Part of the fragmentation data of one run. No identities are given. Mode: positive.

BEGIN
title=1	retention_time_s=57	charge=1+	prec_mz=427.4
269.0|1.000
287.1|0.421
129.0|0.309
149.1|0.055
251.1|0.042
366.9|0.031
385.9|0.029
409.0|0.027
385.2|0.026
147.0|0.023
END

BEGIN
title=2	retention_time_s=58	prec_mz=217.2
199.1|1.000
175.8|0.621
155.1|0.593
171.0|0.508
145.0|0.396
127.1|0.359
110.9|0.354
173.0|0.352
73.0|0.327
217.0|0.321
157.0|0.272
184.4|0.222
185.1|0.195
175.0|0.179
172.1|0.161
196.3|0.156
200.1|0.140
129.1|0.114
159.3|0.100
161.1|0.097
181.0|0.088
107.1|0.070
114.2|0.051
99.1|0.044
202.2|0.037
105.2|0.036
174.0|0.036
183.3|0.035
END

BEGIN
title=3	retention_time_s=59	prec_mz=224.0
182.9|1.000
178.0|0.521
176.9|0.509
165.0|0.258
206.0|0.150
207.3|0.087
224.2|0.083
205.1|0.062
150.0|0.053
209.2|0.046
78.8|0.042
179.2|0.041
152.0|0.040
121.0|0.036
182.2|0.036
168.2|0.033
223.7|0.032
216.7|0.029
70.1|0.027
183.5|0.026
192.2|0.024
214.6|0.021
180.1|0.020
END

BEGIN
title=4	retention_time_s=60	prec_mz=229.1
211.0|1.000
128.9|0.328
147.0|0.317
187.9|0.146
111.0|0.087
186.9|0.061
201.2|0.049
193.2|0.040
183.1|0.040
82.9|0.033
229.0|0.023
197.1|0.023
212.0|0.022
123.0|0.022
100.9|0.020
END

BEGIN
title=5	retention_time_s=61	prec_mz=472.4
427.3|1.000
430.9|0.422
453.9|0.256
392.8|0.214
454.9|0.135
291.0|0.121
426.6|0.087
431.8|0.034
END

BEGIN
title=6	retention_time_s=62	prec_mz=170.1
170.0|1.000
151.9|0.466
152.9|0.208
127.9|0.146
149.5|0.135
129.0|0.118
161.3|0.104
143.0|0.093
112.0|0.086
98.0|0.070
125.0|0.064
109.0|0.060
92.0|0.058
98.9|0.050
148.9|0.046
142.1|0.043
83.0|0.038
113.9|0.038
58.8|0.035
71.9|0.029
158.2|0.028
96.9|0.026
80.8|0.024
125.8|0.023
111.0|0.020
116.0|0.019
150.0|0.017
103.1|0.014
END

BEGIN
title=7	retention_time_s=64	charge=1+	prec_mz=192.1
150.9|1.000
156.1|0.669
119.0|0.340
164.0|0.290
174.0|0.257
150.0|0.213
183.1|0.163
171.3|0.160
145.9|0.159
180.3|0.148
192.1|0.141
178.3|0.053
136.0|0.048
129.7|0.045
146.4|0.040
148.9|0.037
182.4|0.036
175.0|0.035
124.3|0.023
163.2|0.023
99.9|0.022
END

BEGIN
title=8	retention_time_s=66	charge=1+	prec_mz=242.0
223.9|1.000
200.9|0.548
241.8|0.115
218.7|0.059
182.9|0.030
END

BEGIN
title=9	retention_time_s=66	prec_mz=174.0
132.9|1.000
127.9|0.474
174.3|0.313
157.0|0.291
153.2|0.228
130.0|0.096
155.9|0.084
164.9|0.081
132.0|0.079
162.0|0.076
146.1|0.036
151.9|0.035
116.9|0.033
116.1|0.029
118.2|0.029
149.1|0.026
130.9|0.025
171.9|0.022
151.4|0.022
162.6|0.022
END

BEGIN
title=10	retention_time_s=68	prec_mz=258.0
216.9|1.000
198.9|0.433
239.8|0.416
234.9|0.281
214.9|0.210
215.9|0.149
212.1|0.104
239.2|0.103
257.8|0.085
248.9|0.076
234.0|0.063
246.6|0.046
245.9|0.039
237.5|0.031
213.0|0.029
244.0|0.028
245.3|0.027
221.0|0.027
187.1|0.026
229.1|0.026
213.9|0.024
END

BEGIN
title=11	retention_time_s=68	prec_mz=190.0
148.9|1.000
169.3|0.503
145.9|0.302
144.0|0.245
166.9|0.177
172.1|0.130
162.2|0.120
146.9|0.111
178.0|0.081
172.8|0.077
190.0|0.068
153.0|0.062
187.2|0.060
171.1|0.053
148.1|0.052
178.5|0.039
160.9|0.037
164.1|0.029
123.0|0.025
154.0|0.022
143.1|0.021
END

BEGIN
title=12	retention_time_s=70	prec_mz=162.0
115.9|1.000
149.9|0.734
141.0|0.529
143.9|0.250
120.0|0.209
115.0|0.199
134.1|0.193
149.2|0.155
162.1|0.154
126.5|0.141
72.0|0.129
118.8|0.127
109.2|0.096
120.8|0.085
152.6|0.072
153.1|0.061
68.9|0.061
142.0|0.053
117.2|0.051
145.1|0.032
98.0|0.023
END

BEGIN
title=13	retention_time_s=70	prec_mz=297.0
255.8|1.000
182.9|0.989
251.0|0.222
200.9|0.109
255.1|0.070
278.9|0.066
273.7|0.054
287.4|0.045
296.9|0.043
284.7|0.031
269.0|0.027
267.0|0.026
250.2|0.026
253.0|0.025
268.3|0.021
END

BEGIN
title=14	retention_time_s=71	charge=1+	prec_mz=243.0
224.9|1.000
201.9|0.266
242.9|0.175
196.9|0.101
215.0|0.078
198.9|0.064
222.1|0.061
212.9|0.045
200.9|0.039
230.9|0.035
184.0|0.035
219.8|0.026
182.9|0.025
END

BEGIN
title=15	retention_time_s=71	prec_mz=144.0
84.8|1.000
98.0|0.647
144.3|0.512
138.5|0.385
123.1|0.336
129.3|0.294
110.0|0.189
103.0|0.148
139.3|0.108
126.1|0.097
130.5|0.097
124.1|0.080
101.8|0.072
100.0|0.071
88.1|0.060
132.0|0.055
82.0|0.051
116.0|0.048
110.9|0.025
111.8|0.024
69.0|0.024
END

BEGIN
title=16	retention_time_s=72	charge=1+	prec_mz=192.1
152.9|1.000
176.0|0.168
173.0|0.138
173.7|0.069
181.7|0.068
170.8|0.061
135.0|0.041
166.1|0.040
182.6|0.039
99.7|0.036
149.9|0.025
END

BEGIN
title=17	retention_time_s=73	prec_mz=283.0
241.9|1.000
264.9|0.137
259.7|0.119
238.9|0.094
283.2|0.090
270.8|0.084
188.9|0.083
241.1|0.076
134.1|0.072
247.2|0.065
211.1|0.052
255.1|0.046
276.4|0.043
253.0|0.037
237.0|0.037
240.0|0.033
109.1|0.033
251.7|0.029
262.3|0.027
278.6|0.022
257.4|0.021
180.3|0.021
170.1|0.021
END

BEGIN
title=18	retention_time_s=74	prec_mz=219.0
200.8|1.000
176.9|0.497
177.9|0.429
194.8|0.124
190.9|0.113
218.8|0.100
195.9|0.087
173.0|0.075
125.0|0.061
174.8|0.029
END

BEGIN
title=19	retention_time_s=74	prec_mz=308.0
266.8|1.000
284.7|0.123
266.1|0.106
264.9|0.035
290.0|0.029
284.0|0.022
289.1|0.021
END

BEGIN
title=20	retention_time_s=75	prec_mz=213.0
166.8|1.000
171.7|0.108
195.0|0.101
194.2|0.060
170.1|0.045
213.1|0.039
114.0|0.038
168.9|0.036
171.0|0.023
192.1|0.021
END

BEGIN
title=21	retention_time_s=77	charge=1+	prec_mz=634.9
498.7|1.000
566.6|0.445
430.8|0.282
362.8|0.115
END

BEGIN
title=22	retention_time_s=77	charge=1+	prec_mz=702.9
566.6|1.000
430.8|0.474
634.7|0.363
498.7|0.119
362.7|0.040
END

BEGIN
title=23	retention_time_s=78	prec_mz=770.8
634.6|1.000
702.6|0.823
566.7|0.283
498.7|0.276
430.8|0.121
362.8|0.032
END

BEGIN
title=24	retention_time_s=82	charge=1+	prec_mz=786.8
650.6|1.000
718.5|0.615
582.6|0.301
514.7|0.291
702.6|0.142
446.8|0.096
634.7|0.062
378.9|0.042
566.7|0.038
498.7|0.034
END

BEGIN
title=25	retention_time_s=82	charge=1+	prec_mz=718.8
582.7|1.000
446.7|0.440
650.6|0.318
514.6|0.110
566.7|0.063
634.8|0.056
430.8|0.052
378.7|0.034
END

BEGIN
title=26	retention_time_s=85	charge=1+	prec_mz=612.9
476.7|1.000
544.7|0.724
408.8|0.370
430.9|0.251
226.9|0.075
362.6|0.066
340.9|0.039
476.1|0.028
END

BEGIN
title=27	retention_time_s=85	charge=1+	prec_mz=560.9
424.7|1.000
492.7|0.398
288.9|0.115
356.8|0.052
424.1|0.049
514.8|0.027
END

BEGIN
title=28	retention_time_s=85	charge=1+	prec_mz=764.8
628.7|1.000
696.5|0.535
492.8|0.216
560.6|0.205
424.8|0.082
288.7|0.031
END

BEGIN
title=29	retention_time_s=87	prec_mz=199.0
157.9|1.000
199.1|0.211
97.0|0.169
82.9|0.142
120.9|0.112
107.0|0.106
95.0|0.102
92.9|0.093
68.9|0.091
111.1|0.082
181.0|0.074
99.9|0.073
80.9|0.068
85.9|0.064
114.0|0.059
79.0|0.041
124.9|0.035
66.9|0.034
71.9|0.033
163.1|0.032
128.1|0.028
124.0|0.027
84.9|0.022
156.1|0.022
70.9|0.022
152.9|0.022
109.0|0.021
97.9|0.021
END

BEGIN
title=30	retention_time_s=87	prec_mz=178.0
63.8|1.000
157.9|0.787
87.9|0.554
131.9|0.429
150.0|0.123
115.9|0.117
168.8|0.115
160.0|0.109
136.9|0.096
161.0|0.078
136.2|0.059
150.9|0.035
178.1|0.034
133.8|0.033
102.0|0.030
62.8|0.024
121.1|0.023
175.8|0.021
END

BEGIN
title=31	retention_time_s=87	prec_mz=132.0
90.9|1.000
113.9|0.637
89.9|0.328
132.0|0.315
85.9|0.259
111.2|0.204
115.0|0.163
89.0|0.159
88.0|0.122
87.0|0.087
85.0|0.067
72.0|0.060
74.8|0.056
120.5|0.053
120.0|0.053
57.0|0.039
73.8|0.032
100.1|0.027
122.6|0.022
83.9|0.021
END

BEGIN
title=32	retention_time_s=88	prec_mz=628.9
492.7|1.000
560.6|0.333
424.8|0.251
582.5|0.132
288.9|0.076
356.6|0.028
544.8|0.020
END

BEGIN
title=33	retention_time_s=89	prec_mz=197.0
150.9|1.000
179.0|0.944
135.0|0.435
180.1|0.190
169.1|0.187
177.0|0.171
156.0|0.127
197.0|0.122
161.2|0.113
81.0|0.111
129.0|0.091
137.0|0.076
155.1|0.074
153.1|0.074
141.1|0.072
124.8|0.063
82.9|0.062
94.9|0.056
90.9|0.054
178.1|0.050
97.0|0.039
112.0|0.038
188.2|0.035
152.0|0.032
176.1|0.032
111.1|0.031
122.9|0.026
85.0|0.023
END

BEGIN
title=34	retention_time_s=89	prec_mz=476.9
408.8|1.000
340.8|0.229
272.8|0.131
226.8|0.126
430.8|0.113
458.2|0.048
430.0|0.032
459.0|0.031
295.0|0.028
END

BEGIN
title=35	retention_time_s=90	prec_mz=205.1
187.0|1.000
90.8|0.688
204.9|0.101
158.9|0.073
196.5|0.060
188.1|0.049
191.0|0.037
177.0|0.034
163.9|0.033
163.2|0.027
168.9|0.024
178.3|0.024
END

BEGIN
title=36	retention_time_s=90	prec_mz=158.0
116.9|1.000
106.8|0.262
157.9|0.181
102.0|0.026
END

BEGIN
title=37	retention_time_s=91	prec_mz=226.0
207.9|1.000
185.0|0.316
226.2|0.249
209.1|0.080
182.1|0.063
166.0|0.042
195.0|0.041
207.2|0.039
127.1|0.039
158.0|0.037
196.9|0.035
170.0|0.032
199.0|0.030
216.7|0.027
150.4|0.026
202.8|0.026
169.1|0.022
168.0|0.020
END

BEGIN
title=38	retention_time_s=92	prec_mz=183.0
141.8|1.000
165.1|0.311
174.1|0.138
146.9|0.050
END

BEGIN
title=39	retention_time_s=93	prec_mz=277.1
230.9|1.000
259.0|0.918
235.1|0.357
235.8|0.262
249.0|0.258
254.9|0.157
277.0|0.146
158.9|0.146
208.8|0.125
218.9|0.123
115.1|0.094
206.0|0.085
271.0|0.079
185.0|0.071
232.3|0.051
249.8|0.049
207.1|0.041
214.9|0.029
202.3|0.027
156.9|0.026
256.1|0.022
END

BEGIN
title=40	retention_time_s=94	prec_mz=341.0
295.0|1.000
272.8|0.873
205.1|0.687
322.6|0.127
323.2|0.097
158.9|0.074
284.3|0.044
300.1|0.036
332.7|0.036
288.8|0.032
281.7|0.027
304.2|0.023
247.1|0.023
299.6|0.022
332.1|0.022
209.5|0.022
END

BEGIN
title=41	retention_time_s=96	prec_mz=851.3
791.2|1.000
689.2|0.880
671.1|0.729
509.2|0.284
833.3|0.255
851.2|0.213
731.4|0.184
527.2|0.099
629.1|0.087
750.8|0.068
761.1|0.066
347.2|0.042
563.2|0.039
705.3|0.024
END

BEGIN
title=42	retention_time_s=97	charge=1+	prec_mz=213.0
195.1|1.000
166.8|0.827
194.1|0.323
87.9|0.320
169.0|0.218
170.1|0.203
153.0|0.198
142.1|0.179
171.9|0.179
177.0|0.151
185.1|0.129
143.0|0.126
213.0|0.115
124.9|0.115
171.2|0.113
185.9|0.096
126.1|0.091
80.9|0.090
107.1|0.087
121.0|0.071
124.1|0.070
152.0|0.070
82.9|0.066
196.1|0.066
162.8|0.064
130.2|0.062
71.2|0.062
191.0|0.054
END

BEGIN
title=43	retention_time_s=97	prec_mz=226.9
158.9|1.000
209.1|0.194
90.8|0.117
185.8|0.040
227.1|0.032
END

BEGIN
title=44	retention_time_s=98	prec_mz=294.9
226.9|1.000
158.8|0.382
277.0|0.232
276.2|0.133
248.9|0.115
286.1|0.087
253.1|0.074
165.9|0.053
90.8|0.052
129.0|0.036
231.0|0.034
253.8|0.031
266.4|0.030
279.8|0.027
206.1|0.026
217.1|0.021
END

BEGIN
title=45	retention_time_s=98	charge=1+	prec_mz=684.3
325.1|1.000
666.4|0.378
547.7|0.369
429.1|0.298
486.8|0.293
648.3|0.291
648.9|0.234
535.3|0.191
586.1|0.163
667.0|0.157
665.7|0.143
665.0|0.122
586.6|0.104
486.2|0.100
569.6|0.069
630.2|0.043
593.9|0.040
504.7|0.038
637.6|0.038
615.9|0.037
END

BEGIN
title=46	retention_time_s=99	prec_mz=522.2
504.7|1.000
325.0|0.932
486.9|0.833
486.4|0.603
503.9|0.290
342.6|0.178
485.8|0.148
417.4|0.144
475.8|0.102
328.8|0.095
386.4|0.091
408.2|0.079
424.2|0.069
258.1|0.069
408.9|0.059
366.7|0.059
406.6|0.046
339.1|0.043
344.1|0.038
341.7|0.030
455.1|0.029
460.0|0.029
505.5|0.027
350.1|0.027
454.1|0.024
340.1|0.022
457.9|0.022
463.1|0.022
END

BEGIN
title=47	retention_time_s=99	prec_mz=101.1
59.9|1.000
83.0|0.319
58.8|0.219
89.5|0.108
80.4|0.099
84.0|0.087
54.9|0.078
74.0|0.072
73.0|0.033
57.1|0.033
END

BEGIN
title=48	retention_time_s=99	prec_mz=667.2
546.7|1.000
530.9|0.652
626.3|0.428
568.7|0.383
413.4|0.268
404.2|0.219
479.3|0.205
427.3|0.165
603.3|0.146
270.8|0.049
516.9|0.043
END

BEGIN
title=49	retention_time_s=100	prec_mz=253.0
235.8|1.000
235.2|0.352
197.0|0.150
103.9|0.073
211.9|0.055
253.0|0.048
105.2|0.045
202.9|0.039
132.0|0.032
137.6|0.030
229.5|0.021
END

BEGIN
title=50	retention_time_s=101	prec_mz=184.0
142.8|1.000
102.1|0.465
166.2|0.350
165.0|0.215
165.7|0.183
127.1|0.164
167.0|0.161
184.1|0.128
147.8|0.124
124.9|0.121
138.1|0.110
123.0|0.092
120.0|0.090
141.0|0.081
105.2|0.075
127.9|0.071
124.1|0.070
160.9|0.068
140.0|0.064
97.1|0.060
138.9|0.060
108.9|0.060
155.3|0.055
87.0|0.047
121.9|0.040
95.9|0.034
95.1|0.031
146.8|0.030
END

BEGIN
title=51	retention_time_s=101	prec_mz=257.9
240.7|1.000
104.0|0.237
239.2|0.105
239.9|0.051
145.1|0.042
207.3|0.029
230.1|0.028
228.5|0.025
212.1|0.024
199.3|0.020
END

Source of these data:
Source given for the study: sea water
Instrument: TSQ Vantage (Thermo Scientific)
Setting: coastal bay, surface water
Material: surface seawater
Method: reverse phase LC, TSQ Vantage SRM, ESI
Study: MetaboLights MTBLS293 - GNPS Metabolites from surface seawater collected in Narragansett Bay
